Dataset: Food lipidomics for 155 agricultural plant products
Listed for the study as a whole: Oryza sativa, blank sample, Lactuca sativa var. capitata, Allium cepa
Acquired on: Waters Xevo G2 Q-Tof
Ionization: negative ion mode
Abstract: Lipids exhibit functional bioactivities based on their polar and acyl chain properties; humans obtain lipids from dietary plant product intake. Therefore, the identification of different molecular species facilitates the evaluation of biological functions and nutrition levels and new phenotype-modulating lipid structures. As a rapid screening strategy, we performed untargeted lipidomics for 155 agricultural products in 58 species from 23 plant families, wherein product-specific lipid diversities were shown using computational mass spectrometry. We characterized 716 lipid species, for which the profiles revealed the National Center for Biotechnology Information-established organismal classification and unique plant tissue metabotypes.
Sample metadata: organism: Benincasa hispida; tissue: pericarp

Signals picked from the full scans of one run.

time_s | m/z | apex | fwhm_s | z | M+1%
518 | 299.200 | 3.8e2 | 4 | - | -
518 | 691.429 | 2.9e2 | 2 | - | -
518 | 199.804 | 2.7e2 | 2 | - | -
518 | 101.935 | 2.2e2 | 2 | - | -
518 | 142.885 | 1.9e2 | 3 | - | -
519 | 123.058 | 5.1e2 | 2 | - | -
519 | 144.884 | 3.4e2 | 2 | - | -
519 | 148.052 | 3.1e2 | 1 | - | -
519 | 106.041 | 2.7e2 | 1 | - | -
519 | 697.476 | 2.7e2 | 4 | - | -
520 | 696.452 | 3.2e2 | 2 | - | -
520 | 146.967 | 4.2e2 | 4 | - | -
520 | 485.289 | 2.0e2 | 2 | - | -
520 | 694.455 | 6.4e2 | 2 | - | -
520 | 137.036 | 1.9e2 | 4 | - | -
520 | 320.717 | 4.3e2 | 2 | - | -
521 | 199.808 | 3.3e2 | 1 | - | -
521 | 691.437 | 3.1e2 | 3 | - | -
521 | 245.892 | 2.0e2 | 2 | - | -
521 | 139.009 | 1.7e2 | 4 | - | -
521 | 696.461 | 2.9e2 | 3 | - | -
521 | 107.025 | 2.4e2 | 1 | - | -
522 | 324.715 | 2.0e2 | 5 | - | -
522 | 243.957 | 1.7e2 | 1 | - | -
522 | 136.046 | 2.7e2 | 2 | - | -
522 | 162.840 | 3.5e2 | 3 | - | -
522 | 199.804 | 2.1e2 | 1 | - | -
522 | 124.055 | 1.7e2 | 2 | - | -
523 | 136.052 | 4.4e2 | 2 | - | -
523 | 319.236 | 1.8e2 | 4 | - | -
523 | 692.441 | 2.1e2 | 3 | - | -
523 | 299.202 | 6.1e2 | 2 | - | -
524 | 694.459 | 3.8e2 | 3 | - | -
524 | 670.449 | 3.2e2 | 2 | - | -
524 | 697.486 | 2.5e2 | 2 | - | -
524 | 134.034 | 3.3e2 | 2 | - | -
524 | 199.807 | 2.6e2 | 3 | - | -
525 | 670.461 | 3.3e2 | 2 | - | -
525 | 322.718 | 3.3e2 | 4 | - | -
525 | 137.038 | 2.7e2 | 2 | - | -
525 | 150.064 | 2.4e2 | 1 | - | -
525 | 734.460 | 3.8e2 | 3 | - | -
525 | 692.434 | 2.2e2 | 2 | - | -
525 | 243.904 | 3.5e2 | 2 | - | -
525 | 221.841 | 3.4e2 | 2 | - | -
526 | 124.055 | 3.8e2 | 4 | - | -
526 | 673.472 | 2.8e2 | 5 | - | -
526 | 791.407 | 2.7e2 | 4 | - | -
526 | 107.026 | 1.9e2 | 2 | - | -
527 | 187.939 | 3.0e2 | 2 | - | -
527 | 123.056 | 3.8e2 | 1 | - | -
527 | 144.881 | 3.6e2 | 7 | - | -
527 | 732.440 | 2.2e2 | 2 | - | -
527 | 286.761 | 1.7e2 | 2 | - | -
527 | 106.038 | 2.1e2 | 1 | - | -
528 | 756.441 | 4.9e2 | 3 | - | -
528 | 134.036 | 2.1e2 | 6 | - | -
528 | 107.023 | 1.7e2 | 3 | - | -
528 | 320.719 | 3.2e2 | 4 | - | -
528 | 121.037 | 2.3e2 | 2 | - | -
528 | 110.036 | 1.8e2 | 2 | - | -
528 | 485.291 | 2.1e2 | 6 | - | -
528 | 697.490 | 1.9e2 | 1 | - | -
528 | 162.894 | 1.7e2 | 4 | - | -
529 | 182.839 | 3.4e2 | 2 | - | -
529 | 299.198 | 5.0e2 | 2 | - | -
529 | 257.823 | 2.1e2 | 3 | - | -
530 | 221.846 | 2.3e2 | 3 | - | -
531 | 195.812 | 6.4e2 | 5 | - | -
531 | 146.962 | 4.5e2 | 3 | - | -
531 | 694.468 | 2.4e2 | 3 | - | -
531 | 324.712 | 3.4e2 | 2 | - | -
531 | 300.201 | 2.5e2 | 2 | - | -
531 | 320.723 | 2.3e2 | 4 | - | -
532 | 322.714 | 4.2e2 | 4 | - | -
532 | 734.451 | 2.0e2 | 2 | - | -
532 | 130.045 | 3.0e2 | 1 | - | -
532 | 146.969 | 2.4e2 | 4 | - | -
532 | 199.806 | 5.6e2 | 3 | - | -
532 | 144.885 | 3.7e2 | 2 | - | -
532 | 221.840 | 2.9e2 | 3 | - | -
532 | 243.902 | 2.0e2 | 2 | - | -
532 | 758.445 | 1.9e2 | 3 | - | -
533 | 691.440 | 3.0e2 | 4 | - | -
533 | 219.847 | 5.9e2 | 3 | - | -
534 | 299.198 | 3.9e2 | 4 | - | -
534 | 160.893 | 1.7e2 | 2 | - | -
534 | 485.283 | 2.0e2 | 2 | - | -
534 | 320.714 | 3.9e2 | 3 | - | -
535 | 695.471 | 6.4e2 | 4 | - | -
535 | 756.448 | 2.8e2 | 4 | - | -
535 | 759.464 | 2.6e2 | 2 | - | -
535 | 195.811 | 5.6e2 | 4 | - | -
535 | 146.964 | 2.9e2 | 2 | - | -
535 | 734.453 | 2.7e2 | 2 | - | -
535 | 324.716 | 2.1e2 | 3 | - | -
535 | 148.053 | 1.8e2 | 2 | - | -
535 | 120.059 | 1.9e2 | 3 | - | -
536 | 199.802 | 2.7e2 | 6 | - | -
536 | 691.429 | 4.6e2 | 3 | - | -
537 | 320.718 | 4.2e2 | 5 | - | -
537 | 672.457 | 2.7e2 | 2 | - | -
537 | 136.053 | 2.2e2 | 2 | - | -
537 | 729.430 | 2.4e2 | 3 | - | -
537 | 937.535 | 2.3e2 | 3 | - | -
538 | 121.042 | 2.1e2 | 2 | - | -
538 | 144.883 | 4.5e2 | 5 | - | -
538 | 322.714 | 3.1e2 | 1 | - | -
538 | 754.445 | 2.6e2 | 2 | - | -
538 | 101.935 | 2.6e2 | 2 | - | -
538 | 255.820 | 2.4e2 | 3 | - | -
538 | 734.451 | 3.3e2 | 2 | - | -
538 | 159.976 | 2.2e2 | 1 | - | -
539 | 695.462 | 6.0e2 | 3 | - | -
539 | 138.023 | 3.4e2 | 1 | - | -
539 | 181.938 | 2.8e2 | 3 | - | -
539 | 696.452 | 3.4e2 | 2 | - | -
539 | 106.034 | 2.2e2 | 3 | - | -
539 | 695.474 | 5.7e2 | 1 | - | -
539 | 226.897 | 1.8e2 | 2 | - | -
540 | 322.719 | 3.1e2 | 4 | - | -
540 | 121.038 | 2.4e2 | 2 | - | -
540 | 123.055 | 3.4e2 | 2 | - | -
540 | 754.433 | 3.1e2 | 2 | - | -
540 | 672.478 | 4.3e2 | 5 | - | -
540 | 692.442 | 3.9e2 | 1 | - | -
540 | 142.884 | 3.3e2 | 5 | - | -
541 | 148.049 | 2.4e2 | 1 | - | -
541 | 137.034 | 2.2e2 | 1 | - | -
541 | 150.071 | 3.7e2 | 1 | - | -
541 | 288.755 | 1.8e2 | 2 | - | -
541 | 146.967 | 5.8e2 | 4 | - | -
542 | 195.811 | 5.3e2 | 5 | - | -
542 | 324.710 | 2.4e2 | 3 | - | -
542 | 197.811 | 4.6e2 | 2 | - | -
543 | 692.438 | 1.8e2 | 3 | - | -
543 | 694.465 | 3.2e2 | 2 | - | -
543 | 136.052 | 2.2e2 | 6 | - | -
543 | 204.934 | 1.7e2 | 2 | - | -
543 | 243.953 | 2.6e2 | 2 | - | -
544 | 201.959 | 5.0e2 | 1 | - | -
544 | 695.472 | 4.9e2 | 3 | - | -
544 | 159.978 | 2.1e2 | 3 | - | -
544 | 195.813 | 3.7e2 | 3 | - | -
544 | 670.449 | 3.4e2 | 2 | - | -
545 | 691.435 | 2.8e2 | 5 | - | -
545 | 219.848 | 4.3e2 | 3 | - | -
545 | 120.058 | 2.0e2 | 3 | - | -
545 | 257.816 | 2.0e2 | 3 | - | -
545 | 669.456 | 5.2e2 | 2 | - | -
545 | 320.713 | 4.0e2 | 4 | - | -
545 | 199.812 | 2.6e2 | 2 | - | -
545 | 121.039 | 2.1e2 | 2 | - | -
545 | 221.842 | 2.4e2 | 2 | - | -
545 | 158.894 | 1.7e2 | 2 | - | -
546 | 121.043 | 2.8e2 | 3 | - | -
546 | 124.054 | 3.4e2 | 3 | - | -
546 | 669.450 | 5.3e2 | 3 | - | -
546 | 144.882 | 4.3e2 | 4 | - | -
546 | 142.881 | 3.1e2 | 4 | - | -
547 | 106.040 | 3.0e2 | 3 | - | -
547 | 324.717 | 2.5e2 | 2 | - | -
547 | 107.023 | 3.4e2 | 1 | - | -
547 | 187.944 | 2.8e2 | 2 | - | -
547 | 299.201 | 5.8e2 | 13 | - | -
547 | 101.935 | 2.5e2 | 2 | - | -
547 | 123.060 | 1.7e2 | 3 | - | -
548 | 245.947 | 1.7e2 | 3 | - | -
548 | 697.486 | 2.6e2 | 2 | - | -
548 | 159.973 | 2.6e2 | 1 | - | -
548 | 216.884 | 1.7e2 | 3 | - | -
548 | 758.466 | 1.7e2 | 2 | - | -
549 | 106.042 | 4.7e2 | 1 | - | -
549 | 243.897 | 2.4e2 | 2 | - | -
549 | 157.933 | 1.7e2 | 2 | - | -
549 | 136.049 | 2.0e2 | 2 | - | -
549 | 693.443 | 5.4e2 | 2 | - | -
549 | 756.449 | 2.5e2 | 2 | - | -
550 | 754.414 | 2.0e2 | 2 | - | -
550 | 180.859 | 2.4e2 | 3 | - | -
550 | 159.978 | 2.1e2 | 3 | - | -
550 | 199.808 | 1.9e2 | 1 | - | -
550 | 322.714 | 3.3e2 | 2 | - | -
551 | 142.883 | 4.7e2 | 2 | - | -
552 | 107.018 | 2.8e2 | 3 | - | -
552 | 134.035 | 2.5e2 | 2 | - | -
552 | 123.057 | 2.0e2 | 6 | - | -
552 | 938.540 | 2.3e2 | 2 | - | -
552 | 124.050 | 2.0e2 | 2 | - | -
552 | 673.470 | 1.7e2 | 4 | - | -
552 | 758.451 | 1.7e2 | 2 | - | -
552 | 791.419 | 2.3e2 | 2 | - | -
552 | 221.843 | 1.8e2 | 2 | - | -
553 | 148.053 | 3.0e2 | 2 | - | -
553 | 734.460 | 2.8e2 | 2 | - | -
553 | 696.478 | 4.0e2 | 3 | - | -
553 | 199.804 | 3.4e2 | 2 | - | -
553 | 157.933 | 2.4e2 | 2 | - | -
553 | 136.051 | 1.8e2 | 2 | - | -
553 | 691.429 | 2.9e2 | 4 | - | -
553 | 757.456 | 2.9e2 | 3 | - | -
554 | 195.815 | 6.6e2 | 2 | - | -
554 | 107.027 | 1.9e2 | 5 | - | -
554 | 255.819 | 1.8e2 | 3 | - | -
554 | 195.808 | 5.7e2 | 6 | - | -
554 | 101.934 | 2.4e2 | 4 | - | -
554 | 697.480 | 3.3e2 | 2 | - | -
554 | 319.228 | 3.1e2 | 3 | - | -
555 | 672.481 | 3.8e2 | 2 | - | -
555 | 670.458 | 3.2e2 | 3 | - | -
555 | 257.823 | 2.0e2 | 1 | - | -
556 | 320.719 | 3.5e2 | 5 | - | -
556 | 199.805 | 5.1e2 | 2 | - | -
556 | 144.879 | 2.6e2 | 3 | - | -
556 | 318.713 | 1.9e2 | 2 | - | -
557 | 136.058 | 1.8e2 | 3 | - | -
557 | 195.812 | 4.4e2 | 3 | - | -
557 | 672.476 | 2.6e2 | 3 | - | -
557 | 127.051 | 1.8e2 | 1 | - | -
557 | 124.052 | 1.8e2 | 2 | - | -
557 | 293.172 | 1.8e2 | 2 | - | -
557 | 694.462 | 4.5e2 | 2 | - | -
557 | 110.039 | 3.2e2 | 2 | - | -
557 | 485.290 | 2.6e2 | 5 | - | -
558 | 243.906 | 2.4e2 | 2 | - | -
558 | 187.938 | 1.9e2 | 2 | - | -
558 | 121.038 | 3.3e2 | 2 | - | -
559 | 142.881 | 2.8e2 | 4 | - | -
559 | 697.486 | 2.4e2 | 3 | - | -
559 | 695.463 | 6.6e2 | 1 | - | -
559 | 754.437 | 2.6e2 | 2 | - | -
559 | 199.808 | 2.1e2 | 3 | - | -
559 | 243.898 | 2.9e2 | 2 | - | -
559 | 974.814 | 2.9e2 | 2 | - | -
559 | 324.712 | 2.6e2 | 2 | - | -
559 | 106.042 | 1.8e2 | 3 | - | -
560 | 322.714 | 4.0e2 | 4 | - | -
560 | 134.031 | 1.8e2 | 3 | - | -
560 | 673.478 | 2.9e2 | 2 | - | -
560 | 159.977 | 3.2e2 | 2 | - | -
560 | 136.055 | 2.5e2 | 1 | - | -
560 | 137.036 | 2.9e2 | 4 | - | -
561 | 144.882 | 4.1e2 | 12 | - | -
561 | 122.033 | 3.3e2 | 2 | - | -
561 | 734.462 | 2.7e2 | 2 | - | -
562 | 182.838 | 2.0e2 | 2 | - | -
562 | 672.472 | 3.6e2 | 3 | - | -
562 | 754.435 | 2.2e2 | 2 | - | -
562 | 110.040 | 2.0e2 | 1 | - | -
562 | 219.845 | 3.4e2 | 4 | - | -
562 | 695.472 | 5.9e2 | 3 | - | -
562 | 696.466 | 2.7e2 | 3 | - | -
563 | 693.452 | 5.6e2 | 2 | - | -
563 | 732.445 | 4.8e2 | 2 | - | -
563 | 243.898 | 3.2e2 | 2 | - | -
563 | 697.496 | 2.9e2 | 2 | - | -
563 | 121.036 | 1.7e2 | 3 | - | -
563 | 150.066 | 2.6e2 | 3 | - | -
563 | 199.806 | 3.6e2 | 6 | - | -
563 | 156.894 | 2.6e2 | 3 | - | -
563 | 320.715 | 2.6e2 | 5 | - | -
563 | 142.880 | 2.3e2 | 2 | - | -
563 | 758.458 | 1.7e2 | 2 | - | -
563 | 322.715 | 3.4e2 | 2 | - | -
563 | 300.206 | 3.3e2 | 3 | - | -
563 | 136.052 | 2.3e2 | 2 | - | -
563 | 162.895 | 1.8e2 | 2 | - | -
564 | 938.520 | 1.7e2 | 2 | - | -
564 | 106.042 | 2.4e2 | 4 | - | -
564 | 195.808 | 4.3e2 | 3 | - | -
564 | 696.478 | 3.1e2 | 2 | - | -
564 | 221.840 | 2.4e2 | 2 | - | -
565 | 691.440 | 2.8e2 | 6 | - | -
565 | 219.847 | 2.3e2 | 2 | - | -
565 | 324.712 | 2.0e2 | 2 | - | -
565 | 732.447 | 2.2e2 | 3 | - | -
565 | 120.057 | 1.7e2 | 2 | - | -
565 | 107.026 | 4.5e2 | 2 | - | -
565 | 670.441 | 2.5e2 | 3 | - | -
566 | 146.964 | 4.2e2 | 5 | - | -
566 | 195.812 | 3.7e2 | 6 | - | -
566 | 137.008 | 2.3e2 | 2 | - | -
566 | 756.433 | 3.3e2 | 2 | - | -
566 | 673.468 | 2.1e2 | 2 | - | -
566 | 159.980 | 1.7e2 | 2 | - | -
566 | 693.450 | 5.7e2 | 4 | - | -
567 | 255.822 | 3.5e2 | 6 | - | -
567 | 124.048 | 2.5e2 | 1 | - | -
567 | 485.280 | 2.2e2 | 2 | - | -
567 | 187.938 | 2.1e2 | 2 | - | -
567 | 146.881 | 2.1e2 | 2 | - | -
567 | 130.041 | 2.4e2 | 4 | - | -
567 | 160.890 | 2.0e2 | 2 | - | -
567 | 137.037 | 2.0e2 | 2 | - | -
567 | 694.455 | 4.2e2 | 2 | - | -
567 | 757.465 | 1.8e2 | 2 | - | -
568 | 670.455 | 4.2e2 | 2 | - | -
568 | 187.942 | 1.9e2 | 3 | - | -
568 | 197.808 | 5.3e2 | 1 | - | -
568 | 106.040 | 3.2e2 | 3 | - | -
568 | 692.437 | 2.9e2 | 1 | - | -
568 | 219.850 | 1.9e2 | 2 | - | -
569 | 144.883 | 4.6e2 | 3 | - | -
569 | 324.705 | 2.2e2 | 2 | - | -
569 | 199.805 | 4.2e2 | 1 | - | -
569 | 195.813 | 4.4e2 | 3 | - | -
569 | 754.443 | 2.0e2 | 3 | - | -
570 | 107.023 | 3.4e2 | 2 | - | -
570 | 115.921 | 2.4e2 | 1 | - | -
570 | 134.037 | 1.9e2 | 4 | - | -
570 | 669.448 | 5.5e2 | 2 | - | -
570 | 734.475 | 2.8e2 | 2 | - | -
570 | 136.052 | 2.4e2 | 2 | - | -
570 | 694.445 | 2.1e2 | 2 | - | -
570 | 691.428 | 6.2e2 | 3 | - | -
570 | 148.048 | 2.2e2 | 4 | - | -
571 | 697.479 | 2.6e2 | 2 | - | -
571 | 673.476 | 1.8e2 | 1 | - | -
571 | 146.968 | 3.3e2 | 3 | - | -
571 | 142.883 | 3.7e2 | 8 | - | -
571 | 694.456 | 3.1e2 | 6 | - | -
571 | 195.809 | 4.6e2 | 5 | - | -
571 | 124.050 | 2.7e2 | 4 | - | -
572 | 121.040 | 2.1e2 | 3 | - | -
572 | 199.796 | 2.3e2 | 2 | - | -
572 | 197.808 | 5.4e2 | 9 | - | -
572 | 691.436 | 3.1e2 | 3 | - | -
572 | 320.719 | 2.6e2 | 3 | - | -
573 | 693.454 | 5.5e2 | 3 | - | -
573 | 697.488 | 3.0e2 | 2 | - | -
574 | 255.826 | 1.9e2 | 3 | - | -
574 | 123.056 | 3.2e2 | 3 | - | -
574 | 696.470 | 2.9e2 | 4 | - | -
575 | 669.446 | 6.4e2 | 3 | - | -
575 | 299.198 | 5.0e2 | 7 | - | -
575 | 144.879 | 4.2e2 | 2 | - | -
575 | 199.804 | 2.6e2 | 2 | - | -
575 | 142.884 | 2.0e2 | 1 | - | -
575 | 672.473 | 3.8e2 | 4 | - | -
576 | 324.716 | 3.2e2 | 3 | - | -
576 | 107.026 | 2.9e2 | 2 | - | -
576 | 139.008 | 1.7e2 | 2 | - | -
576 | 670.456 | 2.8e2 | 5 | - | -
576 | 159.977 | 1.7e2 | 5 | - | -
577 | 142.880 | 2.8e2 | 2 | - | -
577 | 130.994 | 1.9e2 | 2 | - | -
578 | 694.453 | 5.9e2 | 2 | - | -
578 | 322.720 | 5.2e2 | 3 | - | -
578 | 756.468 | 3.7e2 | 2 | - | -
578 | 219.843 | 3.0e2 | 2 | - | -
578 | 121.044 | 1.8e2 | 5 | - | -
579 | 320.717 | 4.7e2 | 7 | - | -
579 | 257.825 | 2.5e2 | 2 | - | -
579 | 106.037 | 1.9e2 | 3 | - | -
580 | 136.052 | 2.6e2 | 2 | - | -
580 | 187.942 | 2.1e2 | 3 | - | -
580 | 106.041 | 3.3e2 | 1 | - | -
580 | 243.903 | 2.4e2 | 2 | - | -
580 | 318.713 | 4.1e2 | 2 | - | -
580 | 695.470 | 6.6e2 | 7 | - | -
580 | 197.810 | 5.0e2 | 4 | - | -
581 | 137.013 | 2.5e2 | 2 | - | -
581 | 756.435 | 2.6e2 | 2 | - | -
581 | 693.456 | 4.7e2 | 2 | - | -
581 | 243.900 | 2.8e2 | 1 | - | -
582 | 219.847 | 2.5e2 | 2 | - | -
582 | 146.966 | 3.9e2 | 3 | - | -
582 | 180.860 | 2.1e2 | 6 | - | -
582 | 754.431 | 1.8e2 | 1 | - | -
582 | 124.054 | 5.1e2 | 2 | - | -
582 | 121.038 | 2.2e2 | 1 | - | -
582 | 134.893 | 1.8e2 | 3 | - | -
582 | 699.505 | 2.0e2 | 1 | - | -
583 | 142.880 | 3.3e2 | 2 | - | -
583 | 221.843 | 1.9e2 | 3 | - | -
583 | 107.024 | 2.3e2 | 2 | - | -
584 | 691.433 | 2.7e2 | 6 | - | -
584 | 671.460 | 6.6e2 | 2 | - | -
584 | 299.200 | 6.0e2 | 4 | - | -
584 | 672.472 | 3.8e2 | 2 | - | -
584 | 734.468 | 2.7e2 | 2 | - | -
584 | 199.807 | 1.7e2 | 1 | - | -
585 | 221.839 | 2.5e2 | 3 | - | -
585 | 734.453 | 2.0e2 | 3 | - | -
585 | 732.438 | 2.2e2 | 1 | - | -
586 | 322.715 | 4.2e2 | 15 | - | -
586 | 669.455 | 4.4e2 | 3 | 1 | 69
586 | 199.804 | 3.4e2 | 3 | - | -
587 | 255.822 | 2.0e2 | 2 | - | -
587 | 672.473 | 3.5e2 | 3 | - | -
587 | 159.979 | 1.9e2 | 3 | - | -
588 | 756.439 | 3.4e2 | 2 | - | -
588 | 691.428 | 3.0e2 | 2 | - | -
588 | 672.467 | 2.6e2 | 4 | - | -
588 | 136.053 | 2.2e2 | 2 | - | -
588 | 197.810 | 6.5e2 | 5 | - | -
588 | 696.472 | 3.6e2 | 3 | - | -
588 | 758.453 | 2.4e2 | 2 | - | -
589 | 694.453 | 3.2e2 | 3 | - | -
589 | 670.453 | 2.2e2 | 2 | - | -
